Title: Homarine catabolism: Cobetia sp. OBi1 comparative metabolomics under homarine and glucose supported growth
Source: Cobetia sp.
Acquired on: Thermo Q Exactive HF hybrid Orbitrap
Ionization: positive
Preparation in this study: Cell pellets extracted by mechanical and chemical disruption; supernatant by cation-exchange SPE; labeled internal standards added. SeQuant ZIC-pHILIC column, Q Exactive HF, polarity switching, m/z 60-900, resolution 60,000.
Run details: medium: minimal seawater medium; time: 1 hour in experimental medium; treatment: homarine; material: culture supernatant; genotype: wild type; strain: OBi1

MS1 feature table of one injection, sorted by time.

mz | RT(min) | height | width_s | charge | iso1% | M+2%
247.167 | 14.49 | 2.3e4 | 8 | - | - | -
126.078 | 14.49 | 2.3e4 | 50 | - | - | -
106.066 | 14.49 | 2.1e4 | 14 | - | - | -
134.097 | 14.49 | 2.0e4 | 35 | - | - | -
121.029 | 14.49 | 2.0e4 | 21 | - | - | -
141.001 | 14.51 | 1.9e5 | 127 | - | - | -
112.062 | 14.51 | 1.8e5 | 15 | - | - | -
120.024 | 14.51 | 9.5e4 | 75 | - | - | -
102.014 | 14.51 | 7.5e4 | 98 | - | - | -
212.074 | 14.51 | 7.5e4 | 12 | - | - | -
272.143 | 14.51 | 7.0e4 | 16 | - | - | -
84.012 | 14.51 | 6.9e4 | 51 | - | - | -
120.056 | 14.51 | 5.3e4 | 7 | - | - | -
123.056 | 14.51 | 4.1e4 | 54 | - | - | -
85.052 | 14.51 | 3.3e4 | 12 | - | - | -
86.097 | 14.51 | 2.8e4 | 14 | - | - | -
159.023 | 14.51 | 2.4e4 | 6 | - | - | -
97.052 | 14.51 | 2.2e4 | 25 | - | - | -
95.050 | 14.52 | 6.2e4 | 6 | - | - | -
83.015 | 14.52 | 5.1e4 | 205 | - | - | -
102.023 | 14.52 | 4.2e4 | 60 | - | - | -
219.048 | 14.52 | 2.9e4 | 69 | - | - | -
284.164 | 14.52 | 2.4e4 | 38 | - | - | -
145.019 | 14.52 | 2.1e4 | 65 | - | - | -
101.116 | 14.54 | 8.6e4 | 62 | - | - | -
165.064 | 14.54 | 4.6e4 | 12 | - | - | -
95.019 | 14.56 | 2.7e4 | 4 | - | - | -
198.009 | 14.56 | 2.2e4 | 12 | - | - | -
319.115 | 14.57 | 2.0e4 | 19 | - | - | -
179.991 | 14.59 | 3.5e4 | 111 | - | - | -
261.076 | 14.59 | 2.8e4 | 209 | - | - | -
95.050 | 14.62 | 6.4e4 | 9 | - | - | -
149.082 | 14.62 | 2.3e4 | 41 | - | - | -
94.546 | 14.63 | 9.6e4 | 19 | - | - | -
115.095 | 14.63 | 2.7e4 | 21 | - | - | -
148.087 | 14.63 | 2.1e4 | 11 | - | - | -
179.997 | 14.63 | 2.0e4 | 13 | - | - | -
184.057 | 14.65 | 2.2e4 | 52 | - | - | -
89.108 | 14.66 | 2.5e4 | 47 | - | - | -
257.968 | 14.66 | 2.5e4 | 23 | - | - | -
170.118 | 14.66 | 2.4e4 | 91 | - | - | -
174.001 | 14.66 | 2.3e4 | 103 | - | - | -
414.981 | 14.69 | 2.1e4 | 8 | - | - | -
105.045 | 14.71 | 3.9e4 | 76 | - | - | -
536.166 | 14.73 | 2.1e4 | 78 | - | - | -
138.066 | 14.76 | 2.2e4 | 41 | - | - | -
117.103 | 14.76 | 2.2e4 | 8 | - | - | -
118.087 | 14.77 | 1.6e5 | 240 | - | - | -
102.056 | 14.77 | 4.5e4 | 64 | - | - | -
314.147 | 14.77 | 2.2e4 | 50 | - | - | -
114.067 | 14.77 | 2.0e4 | 38 | - | - | -
115.087 | 14.80 | 1.2e5 | 26 | - | - | -
149.060 | 14.80 | 2.2e4 | 12 | - | - | -
227.868 | 14.80 | 2.0e4 | 8 | - | - | -
94.546 | 14.82 | 7.4e4 | 14 | - | - | -
95.050 | 14.82 | 6.3e4 | 9 | - | - | -
270.012 | 14.88 | 2.1e4 | 4 | - | - | -
211.170 | 14.88 | 2.0e4 | 124 | - | - | -
233.968 | 14.88 | 2.0e4 | 9 | - | - | -
76.076 | 14.94 | 6.1e4 | 24 | - | - | -
98.061 | 14.94 | 2.0e4 | 31 | - | - | -
216.095 | 14.96 | 2.1e4 | 17 | - | - | -
151.097 | 14.97 | 2.1e4 | 53 | - | - | -
148.112 | 14.97 | 2.0e4 | 115 | - | - | -
60.067 | 14.99 | 6.3e4 | 186 | - | - | -
164.107 | 14.99 | 2.0e4 | 10 | - | - | -
94.546 | 15.00 | 7.0e4 | 14 | - | - | -
114.092 | 15.02 | 2.1e5 | 26 | - | - | -
64.017 | 15.02 | 1.7e5 | 48 | - | - | -
84.064 | 15.02 | 1.6e5 | 34 | - | - | -
183.078 | 15.04 | 2.1e4 | 25 | - | - | -
71.061 | 15.05 | 1.5e5 | 7 | - | - | -
123.056 | 15.05 | 2.8e4 | 12 | - | - | -
119.082 | 15.07 | 3.5e4 | 68 | - | - | -
73.077 | 15.08 | 1.1e5 | 98 | - | - | -
203.007 | 15.10 | 5.3e4 | 96 | - | - | -
359.948 | 15.11 | 2.8e4 | 97 | - | - | -
95.050 | 15.16 | 6.0e4 | 14 | - | - | -
111.081 | 15.16 | 2.0e4 | 7 | - | - | -
140.986 | 15.18 | 2.3e4 | 88 | - | - | -
73.066 | 15.19 | 2.2e4 | 130 | - | - | -
256.984 | 15.21 | 4.5e4 | 91 | - | - | -
302.102 | 15.22 | 3.7e4 | 85 | - | - | -
153.091 | 15.24 | 2.2e4 | 57 | - | - | -
95.044 | 15.25 | 1.2e5 | 341 | - | - | -
197.017 | 15.27 | 1.9e5 | 104 | - | - | -
80.050 | 15.27 | 1.5e5 | 38 | - | - | -
95.069 | 15.27 | 1.3e5 | 65 | - | - | -
119.061 | 15.27 | 1.0e5 | 6 | - | - | -
94.546 | 15.27 | 9.1e4 | 16 | - | - | -
227.871 | 15.27 | 8.0e4 | 6 | - | - | -
117.114 | 15.27 | 6.3e4 | 4 | - | - | -
259.009 | 15.27 | 5.3e4 | 6 | - | - | -
223.021 | 15.27 | 4.6e4 | 6 | - | - | -
437.926 | 15.27 | 3.9e4 | 100 | - | - | -
272.970 | 15.27 | 3.8e4 | 4 | - | - | -
352.260 | 15.27 | 3.7e4 | 20 | - | - | -
304.992 | 15.27 | 3.4e4 | 11 | - | - | -
63.064 | 15.27 | 3.3e4 | 112 | - | - | -
209.052 | 15.27 | 3.3e4 | 5 | - | - | -
